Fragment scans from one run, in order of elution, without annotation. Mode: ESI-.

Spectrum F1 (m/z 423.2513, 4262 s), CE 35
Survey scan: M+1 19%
#	m/z	rel. int.
1	161.081	125
2	167.060	1000
3	184.999	669
4	321.140	116
5	361.672	194
6	363.330	118
7	376.968	301
8	377.667	112
9	379.783	254
10	403.167	200

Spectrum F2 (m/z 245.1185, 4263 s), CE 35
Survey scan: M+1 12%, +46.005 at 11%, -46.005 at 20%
#	m/z	rel. int.
1	187.056	27
2	189.175	323
3	199.059	288
4	201.133	904
5	209.113	52
6	212.167	33
7	215.199	64
8	217.138	415
9	227.044	1000
10	230.050	234

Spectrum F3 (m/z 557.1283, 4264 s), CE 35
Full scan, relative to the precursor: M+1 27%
#	m/z	rel. int.
1	333.274	13
2	349.199	30
3	380.241	11
4	441.268	13
5	465.112	11
6	471.110	27
7	511.184	22
8	513.151	1000
9	538.235	16
10	539.370	24

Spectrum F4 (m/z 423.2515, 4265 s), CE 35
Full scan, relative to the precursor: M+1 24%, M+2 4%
#	m/z	rel. int.
1	167.099	18
2	185.088	10
3	255.257	1000

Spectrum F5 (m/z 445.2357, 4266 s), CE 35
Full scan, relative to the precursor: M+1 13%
#	m/z	rel. int.
1	277.290	1000
2	381.106	45
3	401.274	19
4	427.241	19

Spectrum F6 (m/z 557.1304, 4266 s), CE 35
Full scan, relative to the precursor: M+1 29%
#	m/z	rel. int.
1	349.184	13
2	371.135	13
3	440.842	14
4	469.091	12
5	471.238	68
6	497.358	22
7	511.264	28
8	513.172	1000
9	538.292	21
10	539.389	38

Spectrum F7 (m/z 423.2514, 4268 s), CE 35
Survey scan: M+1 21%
#	m/z	rel. int.
1	167.063	17
2	185.087	10
3	255.287	1000

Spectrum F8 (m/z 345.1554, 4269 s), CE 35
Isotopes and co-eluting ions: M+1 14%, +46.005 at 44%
#	m/z	rel. int.
1	160.990	630
2	183.079	1000
3	273.141	124
4	281.053	256
5	283.251	110
6	285.113	80
7	299.077	181
8	301.143	780
9	309.344	86
10	327.198	617

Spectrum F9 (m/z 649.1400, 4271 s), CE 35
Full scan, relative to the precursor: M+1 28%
#	m/z	rel. int.
1	415.107	35
2	579.094	33
3	590.808	35
4	591.461	46
5	604.671	116
6	605.424	33
7	607.201	1000
8	609.553	31
9	630.831	31
10	633.240	101

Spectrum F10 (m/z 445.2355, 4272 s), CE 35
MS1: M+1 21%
#	m/z	rel. int.
1	167.106	17
2	185.023	15
3	277.206	1000
4	381.081	34
5	401.232	19
6	427.276	18

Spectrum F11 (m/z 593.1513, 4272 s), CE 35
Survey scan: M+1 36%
#	m/z	rel. int.
1	284.130	178
2	285.205	19
3	299.150	1000
4	341.173	26
5	461.159	26
6	473.221	22
7	503.226	24
8	533.218	30
9	547.109	33
10	549.335	39

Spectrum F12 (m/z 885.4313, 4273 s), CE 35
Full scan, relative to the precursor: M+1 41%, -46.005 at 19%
#	m/z	rel. int.
1	555.547	352
2	607.348	400
3	610.799	354
4	632.319	493
5	716.872	553
6	781.662	624
7	838.620	434
8	839.342	855
9	841.406	1000
10	867.082	549

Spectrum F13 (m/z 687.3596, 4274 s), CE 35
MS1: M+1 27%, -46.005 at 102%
#	m/z	rel. int.
1	519.233	358
2	584.129	448
3	593.562	489
4	623.212	347
5	626.380	356
6	641.048	732
7	641.883	355
8	643.402	1000
9	669.316	590
10	670.333	590

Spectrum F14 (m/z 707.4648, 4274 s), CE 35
#	m/z	rel. int.
1	279.190	1000
2	445.395	140
3	471.167	427
4	494.915	123
5	513.134	250
6	539.226	297
7	660.949	112
8	663.127	644
9	687.095	108
10	689.293	159

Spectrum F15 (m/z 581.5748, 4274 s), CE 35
#	m/z	rel. int.
1	331.169	41
2	358.240	42
3	460.884	28
4	467.196	18
5	493.306	329
6	494.357	43
7	537.229	1000
8	538.265	174
9	545.234	25
10	563.780	23

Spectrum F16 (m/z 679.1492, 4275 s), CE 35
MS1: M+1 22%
#	m/z	rel. int.
1	545.449	50
2	563.372	37
3	575.091	25
4	599.573	42
5	605.370	36
6	632.201	26
7	633.274	39
8	635.084	1000
9	646.389	57
10	660.958	34

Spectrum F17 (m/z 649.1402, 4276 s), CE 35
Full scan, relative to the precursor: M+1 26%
#	m/z	rel. int.
1	605.205	1000

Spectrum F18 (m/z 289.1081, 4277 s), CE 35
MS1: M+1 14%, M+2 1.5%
#	m/z	rel. int.
1	155.114	17
2	189.163	59
3	199.157	88
4	201.111	702
5	215.052	12
6	217.124	829
7	227.198	229
8	230.211	33
9	245.112	1000
10	271.179	261

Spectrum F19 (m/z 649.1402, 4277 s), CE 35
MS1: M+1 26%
#	m/z	rel. int.
1	268.931	31
2	274.268	21
3	279.274	19
4	305.204	32
5	323.314	24
6	587.107	26
7	604.233	90
8	605.482	64
9	606.151	1000
10	608.285	24

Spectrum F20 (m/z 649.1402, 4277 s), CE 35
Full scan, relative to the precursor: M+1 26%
#	m/z	rel. int.
1	269.144	133
2	571.572	174
3	575.172	129
4	590.401	264
5	604.505	169
6	605.164	277
7	607.224	1000
8	630.735	120
9	632.898	115
10	633.552	102

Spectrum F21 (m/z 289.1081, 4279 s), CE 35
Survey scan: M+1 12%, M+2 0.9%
#	m/z	rel. int.
1	155.036	12
2	189.220	41
3	199.182	87
4	201.110	790
5	212.101	14
6	217.165	828
7	227.101	250
8	230.218	24
9	245.129	1000
10	271.233	297

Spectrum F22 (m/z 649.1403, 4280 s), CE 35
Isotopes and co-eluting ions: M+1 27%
#	m/z	rel. int.
1	268.987	17
2	397.168	17
3	403.349	20
4	565.383	10
5	588.301	12
6	589.326	15
7	603.304	11
8	605.206	1000
9	607.045	12
10	630.096	22

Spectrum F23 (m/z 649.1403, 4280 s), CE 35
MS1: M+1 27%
#	m/z	rel. int.
1	286.343	46
2	404.350	70
3	562.050	44
4	572.467	34
5	587.804	48
6	590.472	135
7	604.383	286
8	606.221	1000
9	631.251	103
10	632.175	61

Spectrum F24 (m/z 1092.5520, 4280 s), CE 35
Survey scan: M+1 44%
#	m/z	rel. int.
1	325.184	168
2	705.229	65
3	731.132	71
4	836.321	166
5	961.625	77
6	987.398	982
7	1005.507	1000
8	1031.447	129
9	1048.435	144
10	1074.395	894

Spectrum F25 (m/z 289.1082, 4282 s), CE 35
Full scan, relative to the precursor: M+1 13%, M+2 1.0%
#	m/z	rel. int.
1	154.984	13
2	189.113	71
3	199.187	82
4	201.180	848
5	212.226	16
6	217.075	823
7	227.117	250
8	230.084	16
9	245.142	1000
10	271.259	239

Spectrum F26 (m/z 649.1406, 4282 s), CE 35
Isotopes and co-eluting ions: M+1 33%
#	m/z	rel. int.
1	354.308	17
2	393.727	16
3	404.254	26
4	564.518	26
5	588.496	52
6	602.668	28
7	605.250	1000
8	613.362	24
9	631.367	33
10	634.923	25

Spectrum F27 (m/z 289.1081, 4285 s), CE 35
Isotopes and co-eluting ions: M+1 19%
#	m/z	rel. int.
1	200.108	198
2	201.182	407
3	202.213	601
4	217.134	390
5	218.204	735
6	228.167	242
7	245.034	662
8	246.170	1000
9	271.161	904
10	272.275	392

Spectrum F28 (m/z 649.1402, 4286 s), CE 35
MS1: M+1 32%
#	m/z	rel. int.
1	472.998	88
2	486.231	54
3	587.681	57
4	589.805	109
5	590.411	148
6	592.148	57
7	604.304	368
8	605.274	156
9	606.297	1000
10	631.180	106

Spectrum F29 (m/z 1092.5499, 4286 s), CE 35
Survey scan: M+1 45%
#	m/z	rel. int.
1	325.270	148
2	704.945	124
3	836.174	217
4	930.627	91
5	961.699	106
6	987.416	893
7	1005.538	1000
8	1031.545	233
9	1048.349	323
10	1074.416	872

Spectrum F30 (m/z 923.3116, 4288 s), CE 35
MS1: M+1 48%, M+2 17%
#	m/z	rel. int.
1	567.204	141
2	699.077	65
3	727.128	453
4	729.282	184
5	747.230	325
6	781.453	187
7	875.283	516
8	879.452	64
9	904.586	68
10	905.253	1000

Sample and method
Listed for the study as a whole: Petroselinum crispum, blank sample
MS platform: LTQ-FT (Thermo Fisher Scientific)
Sample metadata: organism: Petroselinum crispum; cultivar: Paramount; treatment: greenhouse grown
Title: LC-MS analysis of parsley
Repository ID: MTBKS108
